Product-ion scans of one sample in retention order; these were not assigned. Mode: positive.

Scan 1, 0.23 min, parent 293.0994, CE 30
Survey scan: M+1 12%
293.100: 100
128.954: 5
96.918: 4
92.105: 7
92.100: 4

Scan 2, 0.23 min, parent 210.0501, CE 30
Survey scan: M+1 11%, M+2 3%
210.050: 100
165.835: 2
150.027: 2
150.014: 2
149.023: 2
146.019: 6
118.087: 2
106.087: 4
97.103: 2

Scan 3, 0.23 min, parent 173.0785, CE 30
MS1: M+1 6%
173.079: 100
132.076: 1
104.993: 4
90.977: 3
86.097: 2
66.989: 1

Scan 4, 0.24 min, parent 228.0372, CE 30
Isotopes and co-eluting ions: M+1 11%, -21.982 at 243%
168.964: 39
104.993: 100
86.097: 3

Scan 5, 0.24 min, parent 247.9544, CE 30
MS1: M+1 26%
164.930: 8
105.996: 32
104.993: 32
82.946: 100
80.949: 5

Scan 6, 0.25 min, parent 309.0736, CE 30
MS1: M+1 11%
249.061: 13
191.041: 40
180.054: 12
144.985: 12
135.003: 100
66.023: 9
62.983: 38

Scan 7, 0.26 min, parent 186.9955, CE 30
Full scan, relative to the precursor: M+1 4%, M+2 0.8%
104.993: 100

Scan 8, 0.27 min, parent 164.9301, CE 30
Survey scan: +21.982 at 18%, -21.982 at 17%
164.930: 100
104.993: 1
82.946: 6
62.983: 27

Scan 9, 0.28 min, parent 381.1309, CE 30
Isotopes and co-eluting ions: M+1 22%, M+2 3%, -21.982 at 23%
381.234: 1
381.131: 100
381.029: 1

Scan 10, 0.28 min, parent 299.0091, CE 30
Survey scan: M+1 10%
180.904: 13
135.003: 100

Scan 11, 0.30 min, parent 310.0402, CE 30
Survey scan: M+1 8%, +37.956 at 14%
228.037: 12
186.996: 16
186.912: 6
168.964: 26
104.993: 100

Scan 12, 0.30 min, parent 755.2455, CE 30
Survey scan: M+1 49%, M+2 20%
397.157: 5
397.105: 100
269.001: 4
104.993: 4
98.920: 3
92.101: 4

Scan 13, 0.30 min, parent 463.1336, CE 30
403.111: 3
381.131: 100
135.003: 12
98.919: 5
92.104: 5

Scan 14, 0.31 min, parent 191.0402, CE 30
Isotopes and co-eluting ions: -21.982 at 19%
191.041: 100
173.030: 19
150.015: 3
149.024: 73
133.044: 3
59.896: 2
57.002: 2

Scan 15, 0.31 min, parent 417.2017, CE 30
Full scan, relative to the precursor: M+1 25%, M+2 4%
59.061: 100

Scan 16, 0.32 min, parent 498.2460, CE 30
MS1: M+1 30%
381.131: 100
140.105: 9
140.068: 4

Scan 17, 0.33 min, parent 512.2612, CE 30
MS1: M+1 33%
484.158: 4
381.131: 100
244.871: 3
197.064: 3
154.121: 8
92.104: 5

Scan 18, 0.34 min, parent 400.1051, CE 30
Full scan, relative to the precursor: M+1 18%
400.109: 100
382.134: 18
280.092: 10
169.146: 7
92.104: 13

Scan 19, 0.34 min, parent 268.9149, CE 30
186.995: 6
186.912: 5
104.993: 100

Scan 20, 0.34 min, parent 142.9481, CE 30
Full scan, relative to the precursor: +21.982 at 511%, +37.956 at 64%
142.948: 57
124.938: 100
102.128: 4
82.946: 13

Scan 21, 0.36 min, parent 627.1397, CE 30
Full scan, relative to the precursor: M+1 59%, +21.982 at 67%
577.593: 55
554.030: 56
447.691: 45
403.114: 96
314.671: 46
186.996: 76
104.993: 100
92.102: 57

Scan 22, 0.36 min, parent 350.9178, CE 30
268.915: 9
204.923: 8
186.995: 43
186.912: 31
128.954: 3
104.993: 100

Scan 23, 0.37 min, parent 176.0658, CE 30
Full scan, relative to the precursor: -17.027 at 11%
176.066: 100
150.875: 5
135.003: 14
134.970: 6
134.019: 23
92.102: 9

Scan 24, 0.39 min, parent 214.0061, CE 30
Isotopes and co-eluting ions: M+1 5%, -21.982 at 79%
214.006: 100
111.066: 5
104.993: 5
96.083: 4
74.979: 4

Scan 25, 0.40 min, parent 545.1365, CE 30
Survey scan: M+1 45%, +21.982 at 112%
381.132: 100
121.002: 34
106.874: 32
92.104: 59

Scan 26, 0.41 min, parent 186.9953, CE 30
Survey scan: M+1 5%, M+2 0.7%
104.993: 100

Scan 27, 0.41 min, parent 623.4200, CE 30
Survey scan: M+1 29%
433.086: 27
371.344: 26
301.872: 27
263.142: 82
164.075: 28
92.105: 30
59.061: 100
54.019: 20

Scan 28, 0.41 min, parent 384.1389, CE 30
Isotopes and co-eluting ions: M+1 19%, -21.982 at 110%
384.140: 100
92.103: 25
90.992: 16
68.009: 15

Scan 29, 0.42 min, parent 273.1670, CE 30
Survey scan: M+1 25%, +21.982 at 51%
273.167: 100
253.138: 11
92.105: 36
92.099: 19
51.003: 8

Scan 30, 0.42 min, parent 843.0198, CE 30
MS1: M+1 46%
675.566: 38
591.272: 34
440.146: 33
382.246: 41
350.919: 43
268.999: 100
197.994: 26
186.996: 46
104.993: 40
96.943: 28
92.103: 38
69.058: 31
66.965: 25

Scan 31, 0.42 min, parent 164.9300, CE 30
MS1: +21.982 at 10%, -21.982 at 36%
164.930: 100
142.035: 1
123.044: 1
104.993: 2
82.946: 1
62.983: 26

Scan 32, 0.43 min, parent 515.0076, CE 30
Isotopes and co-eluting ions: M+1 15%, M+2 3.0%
268.999: 38
268.916: 8
186.995: 100
186.912: 5
104.993: 85

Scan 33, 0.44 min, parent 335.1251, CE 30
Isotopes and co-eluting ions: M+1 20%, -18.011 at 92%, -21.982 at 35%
274.540: 54
196.818: 49
113.176: 45
106.533: 53
92.105: 100
70.128: 40
67.736: 50
65.526: 34
64.694: 40
57.955: 36

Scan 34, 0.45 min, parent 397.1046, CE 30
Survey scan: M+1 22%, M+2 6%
397.104: 100
351.410: 10
92.103: 17
63.904: 8

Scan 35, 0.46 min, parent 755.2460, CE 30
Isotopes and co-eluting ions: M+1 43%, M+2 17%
397.106: 100
92.107: 27
92.102: 78
86.027: 26
63.053: 20

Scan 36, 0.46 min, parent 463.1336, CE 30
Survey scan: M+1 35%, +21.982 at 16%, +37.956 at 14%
381.130: 100
135.003: 12
130.898: 6
92.104: 11

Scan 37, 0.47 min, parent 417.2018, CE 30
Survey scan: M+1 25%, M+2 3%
59.061: 100

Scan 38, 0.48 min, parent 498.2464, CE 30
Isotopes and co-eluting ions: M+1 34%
381.130: 100
334.847: 20
238.190: 21
140.068: 27
60.092: 16
50.936: 16

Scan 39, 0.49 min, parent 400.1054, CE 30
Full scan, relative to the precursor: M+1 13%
400.108: 89
285.729: 58
201.802: 45
117.966: 43
115.969: 47
92.105: 100
92.100: 72

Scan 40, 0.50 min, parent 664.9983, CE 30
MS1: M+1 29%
92.105: 100
71.573: 52
59.730: 50
57.064: 46
55.796: 52
55.123: 46

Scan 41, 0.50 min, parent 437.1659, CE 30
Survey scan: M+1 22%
408.125: 36
214.968: 36
111.122: 33
92.103: 71
59.061: 100

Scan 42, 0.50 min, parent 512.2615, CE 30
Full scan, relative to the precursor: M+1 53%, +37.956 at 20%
381.130: 100
139.015: 43
113.897: 38
75.064: 29

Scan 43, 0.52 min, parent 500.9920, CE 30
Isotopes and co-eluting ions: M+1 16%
425.716: 18
381.130: 18
282.230: 22
268.998: 20
186.995: 76
182.117: 18
104.993: 100
64.931: 16
59.061: 18

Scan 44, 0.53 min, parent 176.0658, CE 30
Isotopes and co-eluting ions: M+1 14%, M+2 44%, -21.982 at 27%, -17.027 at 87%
176.067: 100
140.144: 54
112.102: 51
89.568: 57
87.248: 59
78.781: 61
72.375: 54
53.226: 50
52.708: 47

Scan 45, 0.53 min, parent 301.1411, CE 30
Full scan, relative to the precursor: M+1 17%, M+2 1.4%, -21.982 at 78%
301.141: 100
180.904: 29
145.081: 20
92.104: 21
67.931: 23

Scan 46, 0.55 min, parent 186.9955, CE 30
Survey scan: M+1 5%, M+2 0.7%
145.097: 6
104.993: 100

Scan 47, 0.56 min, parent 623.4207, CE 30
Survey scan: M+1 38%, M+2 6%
558.266: 39
516.355: 37
281.332: 36
248.863: 35
171.149: 47
92.935: 33
59.061: 100

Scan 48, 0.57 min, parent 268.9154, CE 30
186.996: 6
186.912: 5
104.993: 100

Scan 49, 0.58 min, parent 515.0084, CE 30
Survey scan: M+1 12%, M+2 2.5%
268.998: 53
186.995: 100
177.893: 17
104.993: 79
92.102: 16
59.061: 14

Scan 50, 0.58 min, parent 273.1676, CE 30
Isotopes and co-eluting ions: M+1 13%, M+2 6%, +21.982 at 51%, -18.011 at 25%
273.166: 100
177.897: 13
94.919: 12
92.104: 18

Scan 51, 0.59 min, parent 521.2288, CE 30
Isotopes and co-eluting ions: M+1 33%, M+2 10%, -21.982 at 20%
159.881: 24
92.103: 40
91.058: 28
75.914: 22
62.918: 23
59.061: 100

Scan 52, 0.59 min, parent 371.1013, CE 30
285.011: 100
237.255: 62
142.032: 69
78.982: 52
73.048: 78
59.061: 62

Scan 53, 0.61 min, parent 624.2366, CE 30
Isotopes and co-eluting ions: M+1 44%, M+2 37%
480.944: 57
239.095: 100
161.825: 49
154.824: 56
92.103: 89

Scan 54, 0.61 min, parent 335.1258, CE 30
296.329: 53
242.907: 61
164.930: 64
149.013: 53
92.102: 100
51.952: 42

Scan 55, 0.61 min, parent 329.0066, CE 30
285.992: 37
186.911: 44
104.993: 34
98.985: 100
92.103: 26

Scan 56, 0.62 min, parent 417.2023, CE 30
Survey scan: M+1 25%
59.061: 100

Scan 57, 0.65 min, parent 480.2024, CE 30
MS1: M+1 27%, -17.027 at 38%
312.193: 71
188.824: 79
91.055: 100
78.913: 66

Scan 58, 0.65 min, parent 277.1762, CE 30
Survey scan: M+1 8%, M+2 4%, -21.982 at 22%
277.175: 100
174.113: 95
130.087: 53
115.853: 21
100.076: 34

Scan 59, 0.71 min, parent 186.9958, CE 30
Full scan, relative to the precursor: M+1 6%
145.097: 56
140.995: 9
104.993: 100
99.075: 5
98.985: 13
88.022: 6
81.894: 4
66.926: 4
60.082: 19
53.021: 3

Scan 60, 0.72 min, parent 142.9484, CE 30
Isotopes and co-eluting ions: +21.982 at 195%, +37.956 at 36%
142.948: 22
124.938: 40
102.128: 100
60.082: 15

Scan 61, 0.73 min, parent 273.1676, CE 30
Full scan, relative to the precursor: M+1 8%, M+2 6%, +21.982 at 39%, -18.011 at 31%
273.167: 100
218.053: 16
106.020: 16
92.105: 23
51.009: 12

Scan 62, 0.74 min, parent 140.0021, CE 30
134.997: 23
116.986: 60
116.972: 17
112.074: 14
111.066: 65
98.985: 95
98.976: 100
98.058: 17
97.050: 21
74.097: 29
65.998: 8
56.966: 9

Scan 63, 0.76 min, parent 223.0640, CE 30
164.930: 22
149.023: 100
137.081: 12
134.027: 33
92.105: 20
92.100: 23
51.065: 11

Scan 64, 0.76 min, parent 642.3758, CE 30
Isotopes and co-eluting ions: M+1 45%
462.236: 45
431.531: 48
274.962: 46
205.107: 39
190.865: 36
190.110: 42
78.000: 36
59.061: 100

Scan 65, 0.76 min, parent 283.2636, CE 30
263.523: 88
211.984: 76
180.739: 95
172.276: 80
120.607: 100
95.515: 80
89.061: 92
76.793: 77
72.294: 76
72.182: 79
65.807: 79
54.325: 64
50.645: 65

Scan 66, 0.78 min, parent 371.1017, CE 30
290.296: 89
285.010: 85
211.838: 74
129.055: 100
111.044: 79
91.058: 82
73.048: 66
67.899: 61
59.061: 91
57.071: 55

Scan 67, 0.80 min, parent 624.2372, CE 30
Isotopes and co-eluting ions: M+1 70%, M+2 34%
451.255: 66
418.466: 66
252.868: 64
163.073: 67
104.033: 69
95.950: 56
92.103: 100
67.918: 58
61.954: 55

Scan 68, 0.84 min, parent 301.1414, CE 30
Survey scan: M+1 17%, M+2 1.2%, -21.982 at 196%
301.140: 92
240.233: 100
216.016: 62
196.142: 63
152.129: 64
135.836: 52
121.838: 58

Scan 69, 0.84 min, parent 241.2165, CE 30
142.948: 13
121.102: 15
116.987: 38
111.886: 11
98.976: 100
92.103: 20
89.944: 14
65.887: 11
61.054: 10

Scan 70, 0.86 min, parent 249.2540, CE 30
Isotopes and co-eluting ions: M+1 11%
203.168: 8
132.139: 100
118.123: 46
92.104: 9

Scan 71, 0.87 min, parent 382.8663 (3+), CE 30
550.221: 27
311.707: 27
302.092: 26
284.890: 37
266.879: 62
164.930: 100
126.031: 31
121.025: 24
115.265: 27
113.700: 29
92.102: 29
87.441: 26
82.451: 23

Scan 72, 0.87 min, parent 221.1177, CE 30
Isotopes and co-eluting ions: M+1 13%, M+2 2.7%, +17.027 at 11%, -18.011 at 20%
221.117: 100
179.107: 79
165.056: 50
161.097: 66
118.123: 68
111.919: 34
92.104: 35
62.900: 30

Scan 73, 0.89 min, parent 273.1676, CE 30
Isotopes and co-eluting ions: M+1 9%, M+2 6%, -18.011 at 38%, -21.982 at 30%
273.167: 100
254.738: 18
115.019: 16
92.102: 23
82.096: 14
73.080: 15

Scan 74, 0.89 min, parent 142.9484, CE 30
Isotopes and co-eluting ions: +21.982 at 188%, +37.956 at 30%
142.948: 10
124.938: 16
102.128: 100
60.082: 15
50.043: 7

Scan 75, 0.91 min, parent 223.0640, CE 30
206.078: 10
180.108: 9
165.027: 8
162.848: 10
153.959: 9
149.024: 100
134.028: 18
92.102: 16

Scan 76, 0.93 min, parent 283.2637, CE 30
92.105: 90
89.251: 60
81.071: 71
65.771: 100
64.133: 69
51.873: 61
51.119: 63

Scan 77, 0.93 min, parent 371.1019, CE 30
366.773: 86
318.679: 76
240.177: 72
77.940: 61
59.061: 100

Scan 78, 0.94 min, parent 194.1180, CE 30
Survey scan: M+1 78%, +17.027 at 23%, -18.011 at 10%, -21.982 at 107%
194.118: 100
135.044: 25
131.904: 13
58.066: 16

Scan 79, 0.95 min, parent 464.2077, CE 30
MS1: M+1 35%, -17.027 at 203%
138.995: 40
113.058: 34
105.035: 40
92.104: 78
91.055: 100
84.101: 32

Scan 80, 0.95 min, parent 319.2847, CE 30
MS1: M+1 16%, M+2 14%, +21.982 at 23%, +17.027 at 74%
190.597: 77
172.921: 80
157.215: 67
96.253: 69
89.061: 100
77.963: 67
66.620: 72
60.602: 58

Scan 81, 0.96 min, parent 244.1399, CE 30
198.802: 15
179.077: 38
161.066: 85
142.035: 37
119.019: 100
113.059: 15
101.009: 45
92.102: 18
64.947: 17

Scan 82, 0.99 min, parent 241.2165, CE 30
241.216: 15
158.013: 13
134.997: 14
116.986: 37
98.976: 100
92.102: 17
81.071: 14
79.031: 10

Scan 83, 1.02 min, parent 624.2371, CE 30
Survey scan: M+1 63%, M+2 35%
383.912: 100
228.871: 98
162.019: 100
153.075: 95
130.028: 96
63.991: 77
52.020: 74

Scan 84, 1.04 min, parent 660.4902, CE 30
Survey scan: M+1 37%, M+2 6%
543.490: 45
443.968: 49
428.371: 48
242.899: 50
92.102: 100
89.060: 59

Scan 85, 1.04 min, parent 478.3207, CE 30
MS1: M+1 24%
478.321: 100
209.118: 36
203.852: 27
121.855: 25
92.102: 26
59.061: 24

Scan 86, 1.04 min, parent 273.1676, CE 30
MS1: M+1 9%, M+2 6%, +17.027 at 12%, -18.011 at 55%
273.168: 100
108.887: 25
96.087: 17
91.953: 21
76.972: 15
57.929: 14

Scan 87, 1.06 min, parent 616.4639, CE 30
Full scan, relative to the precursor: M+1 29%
554.350: 56
440.988: 51
235.033: 52
157.918: 51
89.060: 100

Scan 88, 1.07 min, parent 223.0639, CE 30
149.023: 100
92.104: 18
57.071: 8
57.059: 9

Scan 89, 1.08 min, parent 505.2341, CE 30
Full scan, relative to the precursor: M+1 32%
386.482: 6
278.935: 5
183.655: 6
92.104: 5
75.331: 4
61.336: 4
59.061: 100
55.815: 4
54.852: 4
50.383: 4

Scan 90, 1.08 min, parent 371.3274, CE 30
291.847: 9
285.010: 13
268.263: 100
92.101: 15
73.048: 10
62.038: 7
59.061: 11
52.982: 7
52.934: 8

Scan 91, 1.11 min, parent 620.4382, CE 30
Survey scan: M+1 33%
441.411: 87
310.756: 90
305.072: 74
196.109: 88
89.060: 100

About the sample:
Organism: Homo sapiens
Mass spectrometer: Thermo Q Exactive Orbitrap
Sample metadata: material: melanoma cells; extract: methanol; strain: A375; method: positive ion mode, C18 reversed phase; chromatography: Reversed phase; Phenomenex Kinetex C18 (30 x 2.1mm,1.7 um)
Dataset: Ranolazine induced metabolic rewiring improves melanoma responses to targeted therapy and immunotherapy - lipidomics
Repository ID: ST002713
